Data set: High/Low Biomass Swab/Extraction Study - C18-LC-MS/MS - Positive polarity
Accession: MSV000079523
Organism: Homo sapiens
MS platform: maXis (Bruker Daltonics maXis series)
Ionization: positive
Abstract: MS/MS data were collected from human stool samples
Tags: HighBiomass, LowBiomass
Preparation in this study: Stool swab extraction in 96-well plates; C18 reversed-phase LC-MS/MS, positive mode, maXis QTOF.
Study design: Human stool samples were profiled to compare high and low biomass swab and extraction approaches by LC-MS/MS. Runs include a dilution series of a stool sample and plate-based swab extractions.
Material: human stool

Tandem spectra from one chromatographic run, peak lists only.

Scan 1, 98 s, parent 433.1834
vs > 50 %: 233.0773 261.1116. s 20–50 %: 83.0881 118.0824 149.0621 201.0578 233.1591 294.0414 334.1185 393.0627.

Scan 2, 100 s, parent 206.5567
vs > 50 %: 124.0807 143.1031 149.0038 155.0437 164.0636 167.9702 179.0520 197.0159 203.0615 204.9784.

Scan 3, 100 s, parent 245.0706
vs > 50 %: 153.0547 157.0529 179.0546 185.0717 186.9290 203.1097 203.9294 217.0699 229.0382 245.0724.

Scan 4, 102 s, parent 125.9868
vs > 50 %: 84.9606 124.0320. s 20–50 %: 79.0162 88.0197 97.9905 99.0027 106.0109 109.0322 113.0281 115.0323.

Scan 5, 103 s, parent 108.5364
vs > 50 %: 97.0305 106.0335.

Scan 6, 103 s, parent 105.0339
vs > 50 %: 105.0328. s 20–50 %: 95.0509.

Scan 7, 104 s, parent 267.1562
vs > 50 %: 267.1567. s 20–50 %: 93.0687 100.1097 181.0877 186.1172 195.0063 199.1146 211.0748 229.0895 260.9597.

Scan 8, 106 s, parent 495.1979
vs > 50 %: 337.1060. s 20–50 %: 154.0600 261.1266 297.1349. m 5–20 %: 132.0582 181.1037 251.0550 285.0763 305.0835 338.1123.

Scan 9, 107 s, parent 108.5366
vs > 50 %: 87.0050 98.5123 108.5355. s 20–50 %: 97.0344. w ≤ 5 %: 88.4774.

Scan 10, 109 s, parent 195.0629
vs > 50 %: 195.0652. s 20–50 %: 97.0677 123.0244 132.0011 164.0637 167.1056 170.9746 171.9515 181.0395 184.0508.

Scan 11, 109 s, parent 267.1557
vs > 50 %: 267.1576. s 20–50 %: 107.0883 109.0678 150.0979 185.0880 187.1167 209.1612 239.1461 249.1518 251.0415.

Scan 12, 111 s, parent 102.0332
vs > 50 %: 88.0223. s 20–50 %: 79.0187 91.0276 97.0276. m 5–20 %: 84.9587 87.9638 99.8850.

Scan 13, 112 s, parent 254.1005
vs > 50 %: 97.0735 103.0351 163.0751 167.1492 172.0965 173.1015 191.0535 195.0979 211.0256 239.1516.

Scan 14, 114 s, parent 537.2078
vs > 50 %: 337.1043. s 20–50 %: 225.1083 338.1082 365.1352. m 5–20 %: 219.0720 224.0972 237.0320 256.0939 337.1632 494.6811.

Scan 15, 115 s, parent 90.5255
vs > 50 %: 79.0181 88.0246. s 20–50 %: 85.5214 87.5075 90.5243. m 5–20 %: 88.2026.

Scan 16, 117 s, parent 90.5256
vs > 50 %: 79.0162 81.5225 85.5178 88.0235 88.5279. s 20–50 %: 78.9332 79.1718 80.4329.

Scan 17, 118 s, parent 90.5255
vs > 50 %: 79.0188 88.0233. s 20–50 %: 88.5016 90.5270. m 5–20 %: 79.2266.

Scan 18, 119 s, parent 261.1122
vs > 50 %: 261.1130. s 20–50 %: 233.0685. m 5–20 %: 85.0623 106.1112 107.0842 148.0732 183.0970 203.0261 239.0967 241.1053.

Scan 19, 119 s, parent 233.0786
vs > 50 %: 233.0795. m 5–20 %: 105.0352 155.0771 160.9980 172.0954 173.0984 196.0990 197.0495 211.0575 223.0482.

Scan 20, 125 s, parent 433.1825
vs > 50 %: 233.0780. s 20–50 %: 223.0946. m 5–20 %: 127.0392 167.0695 186.9235 203.0983 208.0669 211.1064 261.1091 296.1040.

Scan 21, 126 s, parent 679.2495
vs > 50 %: 365.1367. s 20–50 %: 337.1054 366.1420. m 5–20 %: 149.0619 174.0722 181.0608 229.0471 307.1077 338.1086 498.5048.

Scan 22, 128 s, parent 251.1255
vs > 50 %: 139.0383 209.0066 251.1279. s 20–50 %: 98.9711 161.0119 219.1105 223.0643 234.1577 235.0682 240.0693.

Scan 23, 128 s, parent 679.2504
vs > 50 %: 337.1054 365.1352 366.1384. s 20–50 %: 289.0613 338.1079. m 5–20 %: 211.0141 364.8072 501.2212 529.1202 574.0349.

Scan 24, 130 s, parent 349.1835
vs > 50 %: 185.0795 349.1809. s 20–50 %: 154.0624. m 5–20 %: 150.9149 153.0553 168.0500 215.0796 243.0603 264.0809 312.0576.

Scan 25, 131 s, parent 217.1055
vs > 50 %: 217.1049. s 20–50 %: 98.0909 159.0701 160.9917 164.0611 181.0827 183.1016 195.0436 199.0979 205.0809.

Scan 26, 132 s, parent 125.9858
vs > 50 %: 84.9591. s 20–50 %: 79.0514 81.0689 102.9726 103.0250 109.0269 113.0365 114.0471. m 5–20 %: 88.1205.

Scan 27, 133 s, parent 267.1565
vs > 50 %: 267.1602. s 20–50 %: 209.0771. m 5–20 %: 101.0569 178.9909 207.0131 217.0290 226.0901 235.0103 246.1413 247.0037.

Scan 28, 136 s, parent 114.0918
vs > 50 %: 114.0896. s 20–50 %: 97.0664. m 5–20 %: 83.0410.

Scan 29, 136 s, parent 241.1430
vs > 50 %: 109.1037 141.0921 141.1167 143.9986 163.0542 163.0771 183.1025 195.1028 207.1459 241.1425.

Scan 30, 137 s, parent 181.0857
vs > 50 %: 95.9835 121.0148 123.0773 135.0797 136.0775 137.0547 140.9915 159.0701 165.0923 169.1033.

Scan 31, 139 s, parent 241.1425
vs > 50 %: 163.0750 164.0806 181.0502 181.0850 241.1396. s 20–50 %: 107.0842 151.0372 197.0774 199.0780 224.1357.

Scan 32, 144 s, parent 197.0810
vs > 50 %: 179.0718 197.0784. s 20–50 %: 125.0619 137.0581 140.0461 151.0399 168.0450 179.1074 181.0835 187.0628.

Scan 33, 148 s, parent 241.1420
vs > 50 %: 241.1420. m 5–20 %: 99.0417 125.0962 127.0752 136.0452 205.1209 222.0881 223.1380 225.1596 231.0890.

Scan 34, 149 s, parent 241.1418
vs > 50 %: 241.1423. m 5–20 %: 99.0419 119.0883 121.0964 123.0800 149.1009 159.1153 189.1304 217.0729 223.1275.

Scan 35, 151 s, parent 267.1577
vs > 50 %: 249.1118 267.1563. s 20–50 %: 127.0415 163.0441 175.1179 181.0568 199.0621 209.0798 209.1192 239.0407.

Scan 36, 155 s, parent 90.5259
vs > 50 %: 88.0234. s 20–50 %: 79.0164 79.5225. m 5–20 %: 88.1187.

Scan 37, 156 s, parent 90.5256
vs > 50 %: 76.5144 87.8650 88.0223. s 20–50 %: 79.0157 80.2422 85.1926 88.2680.

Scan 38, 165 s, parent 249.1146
vs > 50 %: 249.1154. m 5–20 %: 131.0857 155.0638 157.0831 159.0809 185.1170 187.0724 213.1111 216.0765 231.1255.

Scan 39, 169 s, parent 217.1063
vs > 50 %: 217.1059. s 20–50 %: 129.0505 195.0479 207.0788. m 5–20 %: 129.1070 194.0662 197.0997 199.0669 199.1010 201.1157.

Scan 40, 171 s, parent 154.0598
vs > 50 %: 127.0357 154.0599. m 5–20 %: 107.0843 112.0580 121.0445 126.1044 127.1111 129.0490 134.0536 141.0502.

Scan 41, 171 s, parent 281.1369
vs > 50 %: 281.1354. m 5–20 %: 108.0460 112.0844 161.1035 165.0888 187.0761 205.1234 235.1294 260.9181 279.1260.

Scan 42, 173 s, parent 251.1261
vs > 50 %: 251.1253. m 5–20 %: 91.0543 121.0302 164.0536 166.1227 217.0876 230.0957 231.0660 233.1119 244.1212.

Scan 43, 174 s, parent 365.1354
vs > 50 %: 365.1331. m 5–20 %: 92.0664 137.0613 151.0837 167.0713 238.1602 261.1268 267.0815 296.0771 363.1801.

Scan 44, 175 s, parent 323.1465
vs > 50 %: 323.1497. s 20–50 %: 110.9788 163.0695 165.0533 211.0633 217.0759 267.1140 291.1136 314.1569 321.1590.

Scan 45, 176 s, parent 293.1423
vs > 50 %: 293.1441. s 20–50 %: 275.1531. m 5–20 %: 84.0915 135.0868 165.1316 192.0938 245.0857 262.1365 271.1278 277.0976.

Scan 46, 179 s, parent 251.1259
vs > 50 %: 251.1269. s 20–50 %: 123.0465 189.1293 209.1168 235.1329. m 5–20 %: 95.0509 211.0662 227.0600 229.0745 234.1182.

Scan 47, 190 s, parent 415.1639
vs > 50 %: 227.0603 245.0688 263.0794 415.1638. s 20–50 %: 209.0490 211.0950. m 5–20 %: 189.1114 193.0859 228.0648 264.0869.

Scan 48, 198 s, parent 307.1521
vs > 50 %: 307.1524. m 5–20 %: 151.0397 177.0307 179.0734 190.9822 195.0564 196.0267 228.7798 271.1880 289.0582.

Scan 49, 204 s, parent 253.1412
vs > 50 %: 253.1411. s 20–50 %: 195.0980 217.1186. m 5–20 %: 147.1241 155.0784 172.0968 179.0786 228.1335 234.1090 235.1302.

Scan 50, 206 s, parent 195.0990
vs > 50 %: 195.0988. m 5–20 %: 107.0862 137.0975 149.0972 164.0609 167.1157 174.0852 176.0787 184.0748 185.0877.

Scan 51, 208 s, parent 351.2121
vs > 50 %: 351.2140. s 20–50 %: 235.0949. m 5–20 %: 164.0839 236.0984 245.0941 278.1100 284.1033 293.1329 305.1873 349.1924.

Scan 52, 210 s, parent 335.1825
vs > 50 %: 335.1833. m 5–20 %: 149.0621 151.1007 179.0999 182.0494 191.0892 236.0935 273.1854 277.0956 333.2080.

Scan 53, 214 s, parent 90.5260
vs > 50 %: 88.0216. s 20–50 %: 76.4222 89.0224. w ≤ 5 %: 79.0763.

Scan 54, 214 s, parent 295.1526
vs > 50 %: 295.1516. m 5–20 %: 165.0919 167.1440 179.1053 205.0781 207.0397 222.0990 241.0857 277.1444 279.1970.

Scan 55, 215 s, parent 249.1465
vs > 50 %: 249.1460. m 5–20 %: 78.9880 129.0541 152.0554 181.0770 198.1339 204.0857 207.0989 221.1253 241.0697.

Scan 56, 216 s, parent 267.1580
vs > 50 %: 267.1583. m 5–20 %: 93.0764 109.1038 127.0752 169.0827 190.0874 233.1579 236.0967 246.0204 249.1487.

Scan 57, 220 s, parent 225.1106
vs > 50 %: 127.0759 207.1385 225.1102. s 20–50 %: 111.0772 132.0469 137.1006 147.1145 175.0943 183.0865 209.1495.

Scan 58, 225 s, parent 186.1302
vs > 50 %: 143.9969 163.1154 186.1307. s 20–50 %: 85.0269 105.0311 121.0981 127.0957 145.1044 162.0051 167.1022.

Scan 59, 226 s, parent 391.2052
vs > 50 %: 373.1847 389.2483 391.2100. s 20–50 %: 227.1315 245.1422 333.1698 374.1908 389.1934. m 5–20 %: 299.1763 365.1758.

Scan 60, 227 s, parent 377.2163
vs > 50 %: 157.0874 359.2071 375.1721. s 20–50 %: 103.0413 195.1363 207.0894 255.1979 319.0757 321.1673 341.1944.

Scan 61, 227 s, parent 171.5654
vs > 50 %: 95.0844 127.1111 137.1014 150.0176 153.0902 155.1073. s 20–50 %: 84.9617 87.0480 137.0558 162.0860.

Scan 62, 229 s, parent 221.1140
vs > 50 %: 100.0819 109.1063 146.1010 161.0624 166.0740 178.0717 189.1183 191.0865 210.1054 221.1111.

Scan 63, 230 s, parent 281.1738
vs > 50 %: 263.1690 281.1714. s 20–50 %: 117.0670 175.1178 206.0472 242.1252 247.0677 263.1273 264.1302 273.1262.

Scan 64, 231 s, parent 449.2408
vs > 50 %: 191.0837 227.1251 237.1085 245.1385 335.1904 429.2125 431.2295. s 20–50 %: 89.0599 123.0795 133.0832.

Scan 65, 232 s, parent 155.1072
vs > 50 %: 95.0851 109.1050 132.0491 155.1087. s 20–50 %: 95.0470 105.0367 111.0960 135.0798 141.0034 144.0320.

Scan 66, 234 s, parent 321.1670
vs > 50 %: 321.1634. s 20–50 %: 178.0690 203.0744 305.1882. m 5–20 %: 85.0642 193.0510 208.1674 235.1077 252.1230 254.1411.

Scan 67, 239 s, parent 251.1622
vs > 50 %: 251.1585. s 20–50 %: 169.0645 221.0749 222.1108 229.0834 229.1105 235.1322 240.1062. m 5–20 %: 153.0862 225.0211.

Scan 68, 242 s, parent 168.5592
vs > 50 %: 105.0342 107.0492 125.0993 154.0525 158.0661 165.0787. s 20–50 %: 81.0653 156.0678 157.0510 157.0803.

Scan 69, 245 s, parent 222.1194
vs > 50 %: 222.1194. s 20–50 %: 149.0134 209.1007 213.1223. m 5–20 %: 131.0016 176.0980 178.0903 183.0901 195.0257 210.1024.

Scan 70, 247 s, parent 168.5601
vs > 50 %: 105.0346 166.0572. s 20–50 %: 106.0354 157.0506. m 5–20 %: 112.9880 115.0259 133.0177 144.0344 145.0335 166.0894.

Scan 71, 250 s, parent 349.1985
vs > 50 %: 349.1984. m 5–20 %: 93.0706 121.1017 167.1056 213.0435 244.1142 258.1058 293.2104 311.2210 347.1795.

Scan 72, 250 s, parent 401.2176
vs > 50 %: 401.2116. s 20–50 %: 97.1022 107.0822 175.0926 181.1236 225.1136 227.1289 291.1938 383.2061 399.3054.

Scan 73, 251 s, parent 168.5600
vs > 50 %: 105.0341 157.0504 166.0566. s 20–50 %: 130.9995. m 5–20 %: 106.0350 112.9909 115.0050 118.0932 148.0480 158.0562.

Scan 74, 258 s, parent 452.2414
vs > 50 %: 261.1112. m 5–20 %: 261.1568 262.1124 450.2536.

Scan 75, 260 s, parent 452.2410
vs > 50 %: 261.1089. m 5–20 %: 123.0804 163.1120 251.1383 259.0972 262.1119 351.1814 351.2116 369.1859 450.2728.

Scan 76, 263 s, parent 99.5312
vs > 50 %: 87.0024 88.0235.

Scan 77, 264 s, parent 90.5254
vs > 50 %: 88.0236. s 20–50 %: 79.0148 88.0421. m 5–20 %: 88.0925 88.9249.

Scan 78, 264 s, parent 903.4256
vs > 50 %: 471.1902. s 20–50 %: 227.0585 301.0943 903.4181. m 5–20 %: 419.2408 456.2275 472.1909 475.2081 558.3337 577.3146.

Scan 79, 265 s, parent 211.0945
vs > 50 %: 105.0341 149.0600. s 20–50 %: 133.1006. m 5–20 %: 143.9962 156.0828 158.0537 169.0749 180.1311 191.0700 193.0768.

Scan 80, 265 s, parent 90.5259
vs > 50 %: 85.5159 88.0243 90.5287. s 20–50 %: 79.0146. m 5–20 %: 88.2101.

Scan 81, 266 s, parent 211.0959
vs > 50 %: 105.0339 149.0606. s 20–50 %: 149.1355 190.0930. m 5–20 %: 150.0659 169.0740 170.0842 175.1444 178.0719 195.1370.

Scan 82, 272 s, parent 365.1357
vs > 50 %: 365.1371. m 5–20 %: 83.0917 105.0653 146.0938 264.1200 277.1100 332.9930 348.1936 349.1976 363.2093.

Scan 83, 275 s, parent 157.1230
vs > 50 %: 81.0725 112.0811 116.9875 121.1002 136.0521 139.1110 157.1247. s 20–50 %: 97.0579 111.1128 137.0558.

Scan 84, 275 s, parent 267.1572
vs > 50 %: 267.1565. m 5–20 %: 99.0503 109.0653 165.1274 188.0372 191.0865 233.1871 237.0937 245.0422 249.1488.

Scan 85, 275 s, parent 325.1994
vs > 50 %: 135.0290 271.1628 289.1325 291.1960 307.1870 309.2054 325.2015. s 20–50 %: 189.1074 243.1753 262.9323.

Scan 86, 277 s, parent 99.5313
vs > 50 %: 88.0225 90.5219 96.0070. s 20–50 %: 97.0286.

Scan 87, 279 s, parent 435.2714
vs > 50 %: 435.2707. s 20–50 %: 227.1283 433.2233 433.2566. m 5–20 %: 171.1059 181.0637 275.1508 291.1916 351.2275 361.0387.

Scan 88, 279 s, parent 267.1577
vs > 50 %: 267.1554. s 20–50 %: 99.0800 249.1462. m 5–20 %: 130.0531 170.0562 188.0753 206.9988 212.9565 215.1833 251.2023.

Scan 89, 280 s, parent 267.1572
vs > 50 %: 267.1563. s 20–50 %: 251.1663. m 5–20 %: 108.0906 113.0577 127.1132 149.1309 227.0980 236.1271 249.1516 251.1992.

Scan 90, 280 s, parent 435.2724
vs > 50 %: 435.2731. s 20–50 %: 193.1201 213.1117 227.1269 229.1421 243.1070 417.2763 433.2158 433.2514. m 5–20 %: 259.1129.

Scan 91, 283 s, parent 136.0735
vs > 50 %: 106.0458 136.0725. s 20–50 %: 89.0638 93.0669 95.0840 115.0452. m 5–20 %: 109.0810.

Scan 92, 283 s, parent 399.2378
vs > 50 %: 399.2389. s 20–50 %: 86.0630 109.0997 153.0599 175.1076 181.0504 365.2250 391.1892 391.2260 397.2123.

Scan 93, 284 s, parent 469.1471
vs > 50 %: 469.1464. m 5–20 %: 189.1131 233.0812 259.0928 261.1091 285.0890 302.1774 347.1116 411.7593 467.2640.

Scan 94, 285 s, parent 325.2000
vs > 50 %: 307.1908 325.2001. s 20–50 %: 99.0792 113.0960 140.0867 157.0906 223.1338 265.1898 291.1999 309.2093.

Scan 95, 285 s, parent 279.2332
vs > 50 %: 263.1680 263.1970 267.1543 279.2320. s 20–50 %: 107.0877 186.0714 205.0984 219.0962 261.1207 270.1284.

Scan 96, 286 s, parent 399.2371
vs > 50 %: 227.1291 399.2372. s 20–50 %: 125.0985 155.1049 171.0990 175.1128 177.1312 197.1641 209.1173 228.1307.

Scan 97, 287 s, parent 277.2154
vs > 50 %: 107.0835 277.2128. s 20–50 %: 95.0849 96.8915 121.0696 159.0703 171.0754 200.1625 201.1059 261.2200.

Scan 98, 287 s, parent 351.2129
vs > 50 %: 351.2115. s 20–50 %: 160.9994 165.0597 172.1028 187.0149 225.1107 273.1658 279.2323 305.1810 349.1961.

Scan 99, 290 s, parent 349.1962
vs > 50 %: 349.1980. s 20–50 %: 331.1899 347.1801. m 5–20 %: 105.0367 149.1325 171.1338 221.1844 225.1106 280.1565 315.1793.

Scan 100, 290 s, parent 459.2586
vs > 50 %: 227.1266 253.1445 441.2478. s 20–50 %: 97.0991 245.1420 254.1445 255.1555 295.1870 423.2332 442.2551.

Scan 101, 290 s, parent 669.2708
vs > 50 %: 549.2314 669.2755. s 20–50 %: 228.1456 337.1971 337.2279 353.1047 353.1613 353.2271 609.2565 610.2556.

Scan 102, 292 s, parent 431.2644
vs > 50 %: 227.1264 413.2542. s 20–50 %: 125.0934 187.1304 243.1584 245.1407 302.0213 303.1522 323.1118 414.2610.

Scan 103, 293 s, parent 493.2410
vs > 50 %: 493.2435. s 20–50 %: 125.0948 167.0669 172.0990 209.1134 228.0282 245.1073 249.1082 265.1404 307.1879.

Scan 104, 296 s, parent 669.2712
vs > 50 %: 669.2735. s 20–50 %: 353.2290 365.1366 609.2410. m 5–20 %: 211.0574 321.2027 337.1031 429.1851 489.2112 667.3490.

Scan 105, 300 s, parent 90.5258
vs > 50 %: 79.0175 88.0217. s 20–50 %: 90.5238. m 5–20 %: 88.2101. w ≤ 5 %: 88.2400.

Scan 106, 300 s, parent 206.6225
vs > 50 %: 105.0351 182.1057 186.0466 194.1049 195.0548 204.1159. s 20–50 %: 144.0892 164.9935 173.1004 177.1014.

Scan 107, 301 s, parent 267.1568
vs > 50 %: 267.1570. s 20–50 %: 127.0752 135.1145 234.9799 249.1463. m 5–20 %: 109.1016 133.0933 172.0991 224.0887 244.1188.

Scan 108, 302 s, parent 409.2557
vs > 50 %: 409.2561. m 5–20 %: 205.1220 245.1199 259.2538 297.2446 369.1972 370.1735 371.2136 393.2687 407.2414.

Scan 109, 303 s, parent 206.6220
vs > 50 %: 105.0335 116.0517 142.0702 177.1029 187.1222 189.1647 194.1133 195.0547 203.0559 204.0515.

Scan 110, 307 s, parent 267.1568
vs > 50 %: 267.1570. s 20–50 %: 249.1454. m 5–20 %: 95.0877 109.0249 137.0627 162.0758 177.1235 203.0956 236.0814 247.0849.

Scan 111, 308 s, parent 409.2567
vs > 50 %: 409.2579. s 20–50 %: 353.1941. m 5–20 %: 113.0726 151.0728 163.1559 205.1266 207.1419 347.1371 371.2111 407.2464.

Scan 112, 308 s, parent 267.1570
vs > 50 %: 267.1570. s 20–50 %: 249.1916. m 5–20 %: 97.0653 109.1017 111.1150 145.1095 153.0598 164.1504 177.1285 204.1852.

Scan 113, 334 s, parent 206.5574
vs > 50 %: 105.0343 195.0487. s 20–50 %: 160.9906 179.0019. m 5–20 %: 106.0377 169.1084 196.0211 196.1241 197.0120 204.0559.

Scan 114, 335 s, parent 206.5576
vs > 50 %: 105.0336. s 20–50 %: 160.9906 179.0007 195.0492 197.0128. m 5–20 %: 106.0383 117.0047 125.0906 196.1210 204.0532.

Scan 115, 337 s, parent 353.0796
vs > 50 %: 261.2202 353.0810. s 20–50 %: 107.0854 109.1004 163.1468 243.2090 262.2309 335.2283 335.2580 351.2163.

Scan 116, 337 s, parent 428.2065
vs > 50 %: 114.0915. m 5–20 %: 108.0577 115.0956 148.8463 149.0612 173.1281 274.1593 426.1597. w ≤ 5 %: 123.1150 324.0744.

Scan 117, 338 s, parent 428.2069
vs > 50 %: 114.0920. s 20–50 %: 149.0590. m 5–20 %: 95.0587 99.0800 115.0937 137.1257 235.1294 274.0966 371.1614 426.1622.

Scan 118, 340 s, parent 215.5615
vs > 50 %: 105.0365 203.0531. s 20–50 %: 106.0390 121.0348 130.9798 159.1028 160.9942 173.0665 194.0468 195.0562.
